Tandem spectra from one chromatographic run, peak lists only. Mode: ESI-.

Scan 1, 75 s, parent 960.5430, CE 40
300.9950:100.0 211.9282:20.2 79.0055:18.5 131.8503:18.4

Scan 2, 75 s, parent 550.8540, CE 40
128.9585:100.0 131.0453:48.3 215.0070:23.9 130.9582:14.6 212.9201:11.4 113.0346:10.3 298.8806:10.2 296.8810:9.2
114.0198:8.5 214.9208:3.9 301.0025:3.1 341.1165:2.9 298.9695:2.9 220.2174:2.2 78.9584:2.2 213.1294:2.1

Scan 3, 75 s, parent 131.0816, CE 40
53.9270:100.0 79.0384:94.8 98.9144:93.0 59.9976:86.7

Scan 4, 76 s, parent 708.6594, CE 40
215.1924:100.0 215.1661:48.2 300.9788:34.9 578.2997:17.6 569.3777:15.6 489.4852:13.4 425.0977:13.4 558.7899:13.1
449.8578:12.6 80.0494:12.2 72.9985:11.9 145.1670:11.8

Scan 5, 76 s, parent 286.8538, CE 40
118.9297:100.0 215.1114:93.3 112.8963:42.0 132.0306:32.2 232.9277:29.4 110.8992:29.0 215.0857:26.9 128.9595:23.2
131.0463:18.2 132.0502:17.2 78.9585:12.9 110.9264:11.1 61.0846:8.4

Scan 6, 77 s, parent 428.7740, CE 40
108.9009:100.0 110.8980:84.4 131.0452:65.8 204.9783:22.2 355.0885:21.4 216.0425:17.2 113.0358:16.0 258.7642:15.1
114.0185:9.2 206.9786:7.3 113.0245:6.4 184.8329:5.0 300.9740:3.3 95.0243:3.3 85.0287:3.2 301.0050:3.1
78.9586:2.8 170.9027:2.6

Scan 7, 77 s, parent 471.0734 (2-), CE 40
110.8980:100.0 108.9009:76.9 358.7207:15.3 112.8955:14.0 434.6502:12.6 213.9825:11.6 360.7190:10.9 96.9684:9.8
258.7645:9.7 78.9580:8.0 260.7646:7.3 245.0461:6.8 94.9249:6.3 173.1061:6.2 432.6602:5.4 92.9278:5.3
320.7693:5.2 131.0829:4.9

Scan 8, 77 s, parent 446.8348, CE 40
214.1741:100.0 78.9579:81.5 108.9016:36.3 300.9820:34.3 214.1379:31.7 96.9690:25.3 110.8989:25.2 214.2118:21.9
213.9400:21.7 104.0353:20.3 384.1342:16.3 265.0107:16.0 213.9710:15.3 174.9654:14.5

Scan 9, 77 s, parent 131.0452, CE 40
76.8945:100.0 71.7179:96.7 110.4078:95.4 126.1340:87.1 51.4998:72.5

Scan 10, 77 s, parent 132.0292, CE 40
62.3781:100.0 89.5162:82.7 88.0399:78.6 63.0379:78.0 76.1464:75.3

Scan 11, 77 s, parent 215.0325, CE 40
78.9579:100.0 215.0328:60.4 140.0106:36.9 141.0155:21.0 153.9998:14.8 89.0237:12.4 131.0458:11.8 152.9961:9.2
94.9804:7.3 179.0575:6.8 135.0300:6.3 154.9522:5.3

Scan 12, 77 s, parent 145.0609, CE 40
132.7081:100.0 78.0168:97.4 58.8524:96.1 67.3057:92.2 57.2062:92.2 94.4757:92.1

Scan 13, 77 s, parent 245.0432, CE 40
245.0433:100.0 152.9950:65.4 78.9579:53.9 171.0057:31.2 108.9009:8.4 96.9685:6.8 94.9799:1.7

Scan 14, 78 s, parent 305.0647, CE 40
89.0233:100.0 149.0448:86.4 179.0555:84.5 59.0132:72.2 269.0881:68.4 101.0232:60.3 305.0648:57.3 119.0338:54.9
71.0127:37.0 209.0669:21.9 78.9579:21.8 113.0234:21.1 131.0340:20.7 94.9239:16.0 92.9270:11.3 300.9943:10.2
143.0360:9.3 231.0307:7.9

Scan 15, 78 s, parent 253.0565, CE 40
253.0566:100.0 163.0241:67.5 72.9920:57.0 101.0233:52.0 71.0127:46.5 133.0133:37.5 89.0233:28.3 59.0126:23.5
143.0340:19.7 195.0508:17.3 73.0284:15.4 97.0283:11.5 113.0234:10.5 83.0127:10.1 125.0235:10.0 193.0349:9.7
99.0076:9.7 103.0027:8.5

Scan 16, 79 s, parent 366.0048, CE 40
108.9009:100.0 195.0506:17.0 214.2304:16.2 242.0807:8.5 78.9578:6.1 132.0307:5.2 300.9953:4.9 168.0447:3.4
214.2055:2.4 75.0079:2.2

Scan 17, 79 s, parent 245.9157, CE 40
78.9578:100.0 153.9983:61.7 152.9949:61.0 172.0091:32.1 169.9853:26.9 171.0056:25.2 215.2616:15.4 96.9684:10.0
245.9161:8.7 171.9851:4.5 131.0468:4.5 71.0131:4.2 113.0354:4.0 114.0196:2.7 153.9776:2.4 61.9875:2.4
119.0349:2.1 228.0657:2.1

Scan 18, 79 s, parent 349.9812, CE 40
214.0484:100.0 140.0105:43.7 78.9579:39.1 214.9196:34.2 165.0398:19.1 92.9267:14.3 152.9967:13.4 301.0002:7.7
214.8943:5.6 195.0530:4.6 75.0080:4.5

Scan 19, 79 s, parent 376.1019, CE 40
78.9579:100.0 214.0484:34.9 300.9935:30.2 376.1044:26.6 214.9162:24.3 237.0318:21.8 214.8771:19.0 152.9969:16.5
92.9278:16.2 128.0360:16.0 152.8925:15.3 140.0117:13.2 242.0830:11.8 108.9017:10.3 250.0967:9.0 300.0513:8.4
310.0482:7.8 96.9692:6.1

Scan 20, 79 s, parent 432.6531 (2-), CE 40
132.0406:100.0 89.0345:72.9 175.0466:69.0 214.2957:33.7 108.9014:30.1 110.8990:24.7 357.1104:13.9 214.2615:13.0
221.5687:11.6 78.9587:10.7 214.3368:10.2 300.9954:9.9 72.0083:8.3 358.1108:8.2 221.5893:7.8 115.0151:7.2
629.1394:7.0 96.9690:6.9

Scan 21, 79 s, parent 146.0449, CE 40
62.3717:100.0 82.1551:96.2 93.3603:94.3 138.2093:92.5 117.5141:91.6 52.1962:77.7

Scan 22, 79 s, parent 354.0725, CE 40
96.9685:100.0 78.9579:32.4 354.0726:5.9 242.0804:2.5

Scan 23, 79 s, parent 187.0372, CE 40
131.0817:100.0 78.9579:27.9 187.0366:20.2 110.8986:8.4 125.0971:7.4 112.8960:7.2 110.9847:6.3 143.0468:4.7

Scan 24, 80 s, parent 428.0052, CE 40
78.9580:100.0 96.9685:81.5 170.9016:78.3 304.0377:41.5 242.0820:19.9 171.0064:18.9 301.0020:18.4 122.9850:17.5
146.8829:12.3 106.9373:11.1 306.7925:10.9 126.1689:10.8 104.0355:10.7 100.0806:10.1 159.1908:9.2

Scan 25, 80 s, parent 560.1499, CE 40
377.0856:100.0 168.0350:64.3 215.7925:56.2 218.0296:21.7 96.9601:16.6 301.0051:14.0 341.1137:13.8 78.9581:11.6
215.7675:11.2 96.0347:7.2 95.8757:6.6 432.5160:6.6 96.9531:6.2 359.3440:6.2 133.9775:5.9

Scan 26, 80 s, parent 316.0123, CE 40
242.0782:100.0 215.7563:75.9 154.0636:71.7 78.9584:51.2 215.7948:45.5 168.0438:39.0 300.9839:36.4 157.2029:21.6
78.0500:21.1 274.2750:20.4 176.1008:20.2 95.1324:20.0 158.0340:19.5

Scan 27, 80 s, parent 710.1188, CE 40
215.5822:100.0 300.9867:29.0 62.4006:14.7 111.1308:9.1 72.4384:9.1 62.3975:8.9 70.7988:8.8 88.2670:8.6
89.6513:8.6 50.1527:8.5 53.2381:7.8 52.2444:7.6

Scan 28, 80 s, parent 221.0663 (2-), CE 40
221.0664:100.0 85.0284:16.9 131.0340:11.8 59.0126:9.8 71.0127:8.3 101.0233:8.3 129.0184:4.9 89.0232:4.5
113.0234:3.4 216.6671:3.4 161.0446:3.4 111.0441:3.2 83.0126:3.0 73.0284:2.7 55.0177:2.4 159.0294:2.2
57.0338:1.8 72.9926:1.7

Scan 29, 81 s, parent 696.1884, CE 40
300.9937:100.0 424.4471:37.8 516.1117:36.6 241.9371:32.8 639.6396:32.7 91.0732:32.0 67.0478:29.8 50.9193:26.9
58.9114:26.7

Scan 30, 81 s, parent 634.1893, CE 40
242.0825:100.0 377.0873:53.4 301.0084:51.6 300.9721:51.0 168.0434:34.2 292.0757:28.6 286.1660:25.6 253.8005:23.4

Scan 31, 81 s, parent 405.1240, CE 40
61.9872:100.0 300.9959:6.5 62.9844:2.4

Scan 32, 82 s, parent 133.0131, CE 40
62.4402:100.0 115.0030:82.4 100.7941:50.1 77.9053:45.3

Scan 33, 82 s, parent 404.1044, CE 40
61.9872:100.0

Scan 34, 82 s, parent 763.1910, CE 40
96.9685:100.0 78.9579:73.7 213.8712:48.0 300.9955:15.1 683.9491:3.3 453.7233:3.2 100.9076:2.9 168.8809:2.9
272.8809:2.8 56.9893:2.4

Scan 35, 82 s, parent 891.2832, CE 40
300.9708:100.0 301.0091:99.9 336.3999:48.6 520.3817:46.0 511.3915:45.9 328.0325:44.9

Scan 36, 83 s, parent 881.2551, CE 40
300.9828:100.0 709.6357:29.7 347.8536:15.5 783.3589:13.9 207.0169:13.9 347.9834:13.7 113.9739:13.7 356.2126:12.7
157.0507:11.3

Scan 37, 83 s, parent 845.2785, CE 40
300.9795:100.0 503.1693:33.4 710.0984:22.5 755.5266:19.2 537.8644:18.0 98.0054:14.4

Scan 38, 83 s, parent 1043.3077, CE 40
301.0089:100.0 539.1446:94.1 300.9677:64.3 824.7119:37.2 118.0770:31.4 698.3059:30.2 763.6577:29.8 309.1956:26.0

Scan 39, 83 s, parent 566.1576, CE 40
61.9872:100.0 300.9883:6.7 566.1599:3.8

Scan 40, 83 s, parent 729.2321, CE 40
300.9745:100.0 301.0158:55.1 61.9875:49.6 498.9291:32.7 272.0283:32.0 73.8816:27.1 253.2894:26.3

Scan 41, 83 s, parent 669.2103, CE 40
165.0395:100.0 300.9913:21.5 75.0083:20.7 245.9879:6.5 188.1559:6.2 242.2195:6.0 421.2919:5.9 109.0224:5.7
184.1128:5.6 188.1789:5.2 300.9275:5.0

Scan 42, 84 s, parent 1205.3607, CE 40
301.0110:100.0 701.1941:97.1 300.9679:88.6 709.2795:41.5 665.2217:30.6 221.2557:27.5 323.2562:26.3 269.8628:24.0
166.1697:23.1 104.9635:23.0 103.9993:22.3 84.9693:20.9

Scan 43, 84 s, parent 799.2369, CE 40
133.0132:100.0 115.0041:37.5 300.9789:29.8 295.1084:20.0 301.0147:13.6 58.0901:13.4 71.0130:12.7 670.1151:11.5
704.6680:11.4 326.1278:11.2 259.9865:11.1 549.2378:10.8 243.0226:10.7 96.0888:9.8

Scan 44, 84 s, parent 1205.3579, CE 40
216.1346:100.0 701.1934:50.2 301.0020:28.0 300.9677:15.8 1130.4218:12.3

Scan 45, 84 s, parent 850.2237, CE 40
300.9725:100.0 346.0617:91.9 78.9584:66.6 301.0167:47.0 96.9689:36.5 710.4177:35.9 627.5673:27.5 692.2377:25.4
71.9681:24.3 184.1655:24.3 81.0346:21.5

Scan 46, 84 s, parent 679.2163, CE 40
132.0407:100.0 89.0346:92.5 175.0492:66.5 301.0074:24.3 175.0334:20.1 72.0083:15.9 300.9521:14.6 587.5918:13.9
511.9667:13.6 266.2940:13.3 289.0159:13.3 61.0931:12.6 114.9930:12.4 333.2762:12.0

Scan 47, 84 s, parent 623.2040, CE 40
119.0341:100.0 300.9874:71.4 281.0927:36.7 538.9005:13.1 468.3590:12.7 315.8583:12.3 266.2155:12.1 54.9342:10.6

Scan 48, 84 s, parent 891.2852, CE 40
300.9777:100.0 301.0204:45.4 204.7682:26.7 74.0008:25.5 168.9598:25.0 374.2256:24.9 100.9930:22.6

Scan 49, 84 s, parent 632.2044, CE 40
128.0343:100.0 300.9862:10.3 503.1627:9.5

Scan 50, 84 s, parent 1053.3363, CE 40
300.9707:100.0 301.0142:76.2 711.5881:39.4 503.1647:24.8 536.6165:19.2

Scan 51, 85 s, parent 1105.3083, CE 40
214.0074:100.0 213.9813:49.3 300.9783:34.2 601.1432:14.6 96.9696:12.9 78.9583:12.6 154.9457:10.3 182.7973:9.6

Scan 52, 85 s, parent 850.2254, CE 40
346.0609:100.0 301.0104:96.8 78.9587:86.9 300.9610:53.0 709.8365:27.8 687.7858:26.8 425.2088:25.8 743.4454:25.7
499.1238:24.9 71.0573:23.8

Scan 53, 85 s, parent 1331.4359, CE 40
214.1861:100.0 665.2195:74.5 300.9888:47.9 214.2126:47.1 827.2735:32.5 354.8717:11.1 198.0928:9.6

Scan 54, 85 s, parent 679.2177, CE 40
300.9853:100.0 89.0346:90.0 132.0404:85.1 175.0468:64.9 72.0083:19.8 177.9060:14.0 672.4157:13.4 178.0530:12.7
95.1002:11.0

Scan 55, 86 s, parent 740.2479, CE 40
236.0811:100.0 300.9714:95.0 301.0142:76.3 116.0352:62.1 710.9427:49.4 74.0240:41.3 545.9198:33.5 226.1774:27.4
284.9279:27.0

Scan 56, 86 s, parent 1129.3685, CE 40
301.0069:100.0 625.2054:61.4 300.9658:31.4 469.0700:25.6 700.3333:25.5 179.0564:25.2 348.9047:24.4 89.0240:24.0
104.9143:23.6

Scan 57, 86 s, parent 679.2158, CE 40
301.0046:100.0 89.0344:99.9 132.0418:78.5 175.0485:56.9 300.9616:35.7 85.0780:22.4 213.9980:21.8 563.8313:19.7
379.0750:18.9 65.0779:18.4 85.9288:18.2

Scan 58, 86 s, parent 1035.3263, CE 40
300.9699:100.0 301.0277:80.0 468.3123:39.0 337.6904:28.3

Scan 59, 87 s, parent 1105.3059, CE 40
300.9922:100.0 78.9585:53.5 96.9693:42.3 355.2025:34.4 109.0899:32.5

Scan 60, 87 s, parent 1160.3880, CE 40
300.9759:100.0 709.7178:56.3 301.0172:40.8 539.1501:21.7 469.8066:20.7 191.9914:20.6 537.0993:20.5 171.2015:18.2
159.0435:16.6

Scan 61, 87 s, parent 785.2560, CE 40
300.9752:100.0 281.0917:65.7 301.0167:54.2 192.8466:29.4 651.0134:29.1 63.0135:27.3 109.8932:25.4 242.9340:24.6
633.1569:24.2

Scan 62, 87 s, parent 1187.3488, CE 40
300.9965:100.0 1151.3779:70.9 712.0466:18.8 300.9531:18.1 89.0240:13.1 84.8980:11.7 101.0254:11.4 749.4247:11.2
301.0496:10.8 147.9281:10.8 1076.0122:10.5

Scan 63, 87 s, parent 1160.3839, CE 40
300.9843:100.0 711.0157:21.0 376.9457:20.5 248.0904:18.2 397.9045:18.1

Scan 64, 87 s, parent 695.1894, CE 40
191.0584:100.0 301.0056:87.3 191.0226:45.6 301.0661:35.9 111.0088:32.3 300.9659:31.7 181.0780:31.5 119.1596:31.1
63.9427:28.2

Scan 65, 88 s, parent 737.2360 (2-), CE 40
737.2422:100.0 213.7889:75.1 213.8152:46.9 300.9845:33.3 113.0231:16.3 151.0600:12.2 179.0554:8.1 219.4131:7.7
253.7022:7.5 107.6944:7.3

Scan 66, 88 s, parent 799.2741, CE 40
300.9911:100.0 133.0137:84.7 115.0040:39.8 295.1078:25.8 709.8180:21.4 71.0133:18.0 270.1658:12.3 580.7112:11.7
473.7737:11.5 427.2027:11.2 128.8628:9.6 112.9046:9.2

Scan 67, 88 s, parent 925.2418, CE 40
300.9936:100.0 96.9693:36.7 710.2968:31.4 78.9584:29.0 202.9662:18.5 83.1006:16.4

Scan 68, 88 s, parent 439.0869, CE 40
96.9695:100.0 78.9579:30.9 96.9601:25.6 439.0873:5.7 300.9863:3.4

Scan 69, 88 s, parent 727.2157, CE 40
300.9705:100.0 301.0117:70.9 710.1832:43.2 461.1664:27.5

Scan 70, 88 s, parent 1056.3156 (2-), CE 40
301.0072:100.0 300.9644:37.4 869.1965:24.5 1729.3468:24.3 181.2624:22.9 709.9983:22.2 266.6715:20.9 174.6127:19.0

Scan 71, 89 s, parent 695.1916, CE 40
300.9954:100.0 191.0575:72.0 191.0204:20.0 140.9396:19.8 119.0951:17.7

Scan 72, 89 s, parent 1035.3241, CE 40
301.0112:100.0 300.9686:79.6 709.9181:70.4 323.0427:36.6 307.8288:33.5 822.2093:28.6 953.9206:28.3 78.0117:25.6

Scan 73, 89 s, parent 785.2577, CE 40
300.9811:100.0 281.0909:74.5 301.0385:39.7 186.2094:34.1 782.9619:33.8 382.8612:31.1 78.0696:28.1

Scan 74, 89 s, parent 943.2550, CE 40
300.9964:100.0 711.3691:20.8 711.5131:19.7 603.2703:10.9 237.8732:10.8 319.2195:9.6

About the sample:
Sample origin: Triticum aestivum
MS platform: Thermo Q Exactive HF-X Orbitrap
Sample: method: negative polarity, C18; strain: Zhoumai 22; extract: 80% methanol; material: grain; cultivar: ZM22; chromatography: Reversed phase; Thermo Hypersil GOLD C18 (100 x 2.1mm, 1.9um)
Project: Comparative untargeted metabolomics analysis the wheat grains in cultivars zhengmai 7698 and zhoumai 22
